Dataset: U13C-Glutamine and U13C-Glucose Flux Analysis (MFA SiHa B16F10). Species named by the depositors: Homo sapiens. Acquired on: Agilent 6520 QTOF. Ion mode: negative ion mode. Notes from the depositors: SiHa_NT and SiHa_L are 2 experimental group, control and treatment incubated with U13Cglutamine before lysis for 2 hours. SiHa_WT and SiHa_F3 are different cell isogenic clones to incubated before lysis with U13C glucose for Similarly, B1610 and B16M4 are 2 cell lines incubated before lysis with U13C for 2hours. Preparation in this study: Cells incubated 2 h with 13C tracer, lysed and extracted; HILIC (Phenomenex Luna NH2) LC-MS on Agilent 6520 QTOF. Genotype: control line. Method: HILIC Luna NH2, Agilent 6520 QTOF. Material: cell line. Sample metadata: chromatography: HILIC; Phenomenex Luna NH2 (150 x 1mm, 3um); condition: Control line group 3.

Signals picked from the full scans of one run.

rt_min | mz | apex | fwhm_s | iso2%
23.11 | 595.808 | 2.3e3 | 119 | -
23.11 | 295.889 | 1.8e3 | 126 | -
23.11 | 516.823 | 1.6e3 | 30 | -
23.11 | 150.939 | 1.1e3 | 50 | -
23.13 | 702.797 | 1.6e3 | 176 | -
23.14 | 559.809 | 1.9e3 | 207 | -
23.14 | 330.997 | 1.3e3 | 90 | -
23.14 | 417.873 | 1.3e3 | 10 | -
23.14 | 664.777 | 1.2e3 | 7 | -
23.16 | 556.806 | 1.1e3 | 28 | -
23.18 | 264.009 | 1.5e3 | 25 | -
23.18 | 215.914 | 1.0e3 | 81 | -
23.21 | 374.853 | 2.6e3 | 52 | -
23.21 | 408.827 | 1.5e3 | 58 | -
23.21 | 491.798 | 1.4e3 | 8 | -
23.21 | 330.901 | 1.3e3 | 18 | -
23.21 | 443.867 | 1.1e3 | 13 | -
23.23 | 521.847 | 2.0e3 | 85 | -
23.23 | 543.845 | 1.7e3 | 8 | -
23.23 | 562.824 | 1.5e3 | 5 | -
23.23 | 512.796 | 1.3e3 | 16 | -
23.23 | 983.005 | 1.0e3 | 62 | -
23.24 | 516.824 | 1.6e3 | 8 | -
23.24 | 195.937 | 1.1e3 | 21 | -
23.24 | 195.905 | 1.1e3 | 14 | -
23.26 | 812.744 | 1.1e3 | 7 | -
23.28 | 314.882 | 2.9e3 | 37 | -
23.28 | 253.021 | 1.9e3 | 64 | -
23.28 | 362.898 | 1.7e3 | 35 | -
23.29 | 408.824 | 1.4e3 | 8 | -
23.29 | 865.740 | 1.3e3 | 191 | -
23.29 | 680.795 | 1.2e3 | 53 | -
23.29 | 672.749 | 1.2e3 | 9 | -
23.29 | 725.794 | 1.0e3 | 142 | -
23.31 | 176.981 | 1.3e3 | 7 | -
23.31 | 593.784 | 1.1e3 | 34 | -
23.31 | 116.929 | 1.1e3 | 31 | -
23.31 | 216.916 | 1.0e3 | 19 | -
23.33 | 699.797 | 2.5e3 | 271 | -
23.33 | 356.849 | 1.0e3 | 64 | -
23.34 | 176.930 | 2.8e3 | 44 | -
23.34 | 561.824 | 1.6e3 | 58 | -
23.34 | 698.769 | 1.3e3 | 80 | -
23.34 | 741.760 | 1.2e3 | 279 | -
23.34 | 777.774 | 1.1e3 | 64 | -
23.36 | 805.768 | 1.1e3 | 94 | -
23.36 | 150.937 | 9.9e2 | 17 | -
23.38 | 348.860 | 1.4e3 | 32 | -
23.38 | 235.922 | 1.3e3 | 16 | -
23.38 | 866.738 | 1.1e3 | 101 | -
23.39 | 264.007 | 1.2e3 | 10 | -
23.41 | 759.769 | 2.4e3 | 304 | -
23.41 | 330.848 | 2.1e3 | 180 | -
23.41 | 340.894 | 2.0e3 | 183 | -
23.41 | 330.898 | 1.5e3 | 8 | -
23.41 | 484.879 | 1.5e3 | 127 | -
23.41 | 598.822 | 1.4e3 | 72 | -
23.41 | 514.945 | 1.2e3 | 144 | -
23.41 | 361.900 | 1.0e3 | 39 | -
23.43 | 434.832 | 1.0e3 | 9 | -
23.44 | 358.880 | 2.5e3 | 341 | -
23.44 | 443.870 | 1.2e3 | 63 | -
23.44 | 196.994 | 1.2e3 | 24 | -
23.44 | 208.933 | 1.2e3 | 7 | -
23.44 | 512.794 | 1.1e3 | 9 | -
23.46 | 314.879 | 3.2e3 | 31 | -
23.46 | 295.888 | 1.7e3 | 22 | -
23.46 | 545.845 | 1.1e3 | 135 | -
23.48 | 285.098 | 1.1e3 | 9 | -
23.48 | 882.748 | 1.1e3 | 106 | -
23.48 | 313.900 | 1.1e3 | 33 | -
23.48 | 605.813 | 1.0e3 | 96 | -
23.51 | 478.837 | 2.0e3 | 202 | -
23.51 | 350.912 | 1.4e3 | 70 | -
23.53 | 438.883 | 1.4e3 | 52 | -
23.53 | 296.882 | 1.2e3 | 71 | -
23.53 | 355.856 | 1.1e3 | 25 | -
23.53 | 641.784 | 1.1e3 | 46 | -
23.54 | 276.926 | 1.9e3 | 30 | -
23.54 | 233.042 | 1.8e3 | 14 | -
23.56 | 348.859 | 1.3e3 | 10 | -
23.56 | 417.872 | 1.2e3 | 40 | -
23.56 | 664.781 | 1.2e3 | 156 | -
23.56 | 648.811 | 1.0e3 | 39 | -
23.56 | 743.759 | 1.0e3 | 139 | -
23.58 | 562.837 | 1.6e3 | 24 | -
23.58 | 698.761 | 1.2e3 | 9 | -
23.59 | 272.886 | 3.0e3 | 20 | -
23.59 | 684.787 | 2.3e3 | 223 | -
23.59 | 543.848 | 1.6e3 | 86 | -
23.61 | 778.774 | 1.4e3 | 131 | -
23.61 | 742.763 | 1.3e3 | 7 | -
23.63 | 275.106 | 1.3e3 | 26 | -
23.63 | 512.800 | 1.3e3 | 17 | -
23.63 | 603.815 | 1.2e3 | 100 | -
23.63 | 208.934 | 1.1e3 | 19 | -
23.64 | 804.770 | 1.6e3 | 198 | -
23.64 | 193.054 | 1.5e3 | 30 | -
23.66 | 176.981 | 1.3e3 | 13 | -
23.66 | 436.853 | 1.0e3 | 39 | -
